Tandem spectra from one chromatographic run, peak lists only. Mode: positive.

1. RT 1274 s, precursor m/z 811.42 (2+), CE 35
big peaks, over 25%: m/z 680.06	736.59
mid-size peaks, 5 to 25%: m/z 665.78	666.64	680.91	722.35	723.06	727.64	737.48	788.16	793.10	994.49	1065.45	1066.41	1164.47	1165.51	1221.47	1222.50
small peaks, up to 5%: m/z 308.19	439.25	456.23	538.29	611.50	626.37	657.53	671.48	728.65	780.32	789.01	793.88	995.50	1067.53	1136.51	1166.55	1223.49	1358.58

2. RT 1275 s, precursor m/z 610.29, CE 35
big peaks, over 25%: m/z 397.17	448.20
mid-size peaks, 5 to 25%: m/z 195.15	236.26	365.24	366.17	368.14	398.22	436.11	449.18	577.24	578.24
small peaks, up to 5%: m/z 174.12	192.15	196.21	215.30	224.28	242.23	288.21	333.19	336.27	337.34	348.28	354.20	369.26	380.25	404.12	413.26	434.14	435.22	437.16	560.18	591.17	592.16

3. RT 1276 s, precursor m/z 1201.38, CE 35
big peaks, over 25%: m/z 417.06	952.87	1039.51	1157.27	1184.29

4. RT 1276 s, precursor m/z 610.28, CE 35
big peaks, over 25%: m/z 397.20	448.18
mid-size peaks, 5 to 25%: m/z 195.08	236.14	365.21	368.14	398.31	436.03	449.19	577.22	578.23
small peaks, up to 5%: m/z 174.17	192.24	196.16	215.27	224.12	237.13	336.19	337.15	348.26	353.22	354.24	366.16	369.30	380.32	404.20	413.24	434.22	437.11	560.22	591.19	592.28

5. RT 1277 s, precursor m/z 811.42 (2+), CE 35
big peaks, over 25%: m/z 666.07	680.09	736.22	736.92
mid-size peaks, 5 to 25%: m/z 666.88	681.06	722.66	723.40	727.98	737.90	788.10	793.15	793.78	1065.29	1066.36	1164.49	1165.46	1166.56	1221.53	1222.49
small peaks, up to 5%: m/z 251.33	308.19	421.07	439.13	626.38	667.51	671.39	727.26	780.42	788.85	794.56	994.36	995.30	1037.43	1137.43	1223.53

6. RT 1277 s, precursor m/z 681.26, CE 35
big peaks, over 25%: m/z 347.13	403.18	605.88	619.60	623.03	629.49	639.57	642.88	662.23	666.73	667.57
mid-size peaks, 5 to 25%: m/z 297.96	424.25	450.79	477.25	485.61	492.20	495.33	519.35	539.21	549.37	552.19	564.37	566.20	571.00	572.08	575.94	582.39	607.65	628.59	644.37	645.11	653.56	660.61	663.23	665.20

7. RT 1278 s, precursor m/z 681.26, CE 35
big peaks, over 25%: m/z 380.56	394.09	444.64	514.24	516.80	580.16	603.37	619.95	622.75	629.10	641.25	650.89	660.51	666.69	667.46
mid-size peaks, 5 to 25%: m/z 225.44	297.18	334.06	355.34	373.18	421.07	423.16	485.78	495.35	496.46	504.82	531.62	582.61	596.85	613.23	633.78	640.17	653.42	654.06	663.28	668.11

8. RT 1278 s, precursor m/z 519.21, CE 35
big peaks, over 25%: m/z 325.12	343.26	344.23	483.01	501.20
mid-size peaks, 5 to 25%: m/z 169.35	173.94	233.09	238.02	251.14	268.93	355.24	371.07	438.20	445.07	464.93	489.04	502.56
small peaks, up to 5%: m/z 149.45	187.09	191.12	201.04	203.83	205.23	223.97	257.41	261.24	289.53	316.20	337.14	367.13	382.31	397.21	457.01	475.18

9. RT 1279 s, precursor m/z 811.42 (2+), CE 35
big peaks, over 25%: m/z 680.03	736.53
mid-size peaks, 5 to 25%: m/z 666.08	680.97	722.31	723.00	727.62	737.54	788.00	793.66	1065.43	1164.42	1165.45	1221.49	1222.54
small peaks, up to 5%: m/z 308.21	439.20	456.26	538.25	657.64	666.99	671.19	672.05	713.66	728.44	780.34	788.87	792.72	994.36	995.41	1066.48	1136.54	1166.41	1181.50	1223.48	1358.62

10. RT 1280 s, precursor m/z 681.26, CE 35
big peaks, over 25%: m/z 374.13	403.06	413.30	510.53	519.76	539.26	619.54	620.41	623.17	629.10	633.80	651.61	652.66	663.31	666.80
mid-size peaks, 5 to 25%: m/z 245.07	304.20	324.16	356.02	372.15	398.40	450.76	465.26	505.13	527.44	548.48	551.27	564.09	591.40	598.62	600.64	624.47	636.47	641.80	655.54	657.33

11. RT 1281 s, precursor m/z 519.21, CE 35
big peaks, over 25%: m/z 251.18	307.16	325.18	343.37	344.39	501.09
mid-size peaks, 5 to 25%: m/z 177.03	208.13	234.85	323.48	427.08	433.40	461.19	465.28	496.30	500.21
small peaks, up to 5%: m/z 191.11	329.17	339.07	367.00	407.17	458.72	488.07

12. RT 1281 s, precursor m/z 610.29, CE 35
big peaks, over 25%: m/z 397.26	448.17
mid-size peaks, 5 to 25%: m/z 195.11	236.15	365.22	366.29	368.25	398.27	436.07	449.24	577.20	578.17
small peaks, up to 5%: m/z 174.12	192.08	196.20	224.16	242.24	322.12	333.20	336.10	337.19	348.29	354.21	355.23	369.26	380.17	404.12	413.28	434.18	437.21	560.29	591.30	592.22

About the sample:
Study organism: Spinacia oleracea
MS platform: LTQ-FT (Thermo Fisher Scientific)
Run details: tissue: leaf; cultivar: Nihon; organism: Spinacia oleracea
Accession: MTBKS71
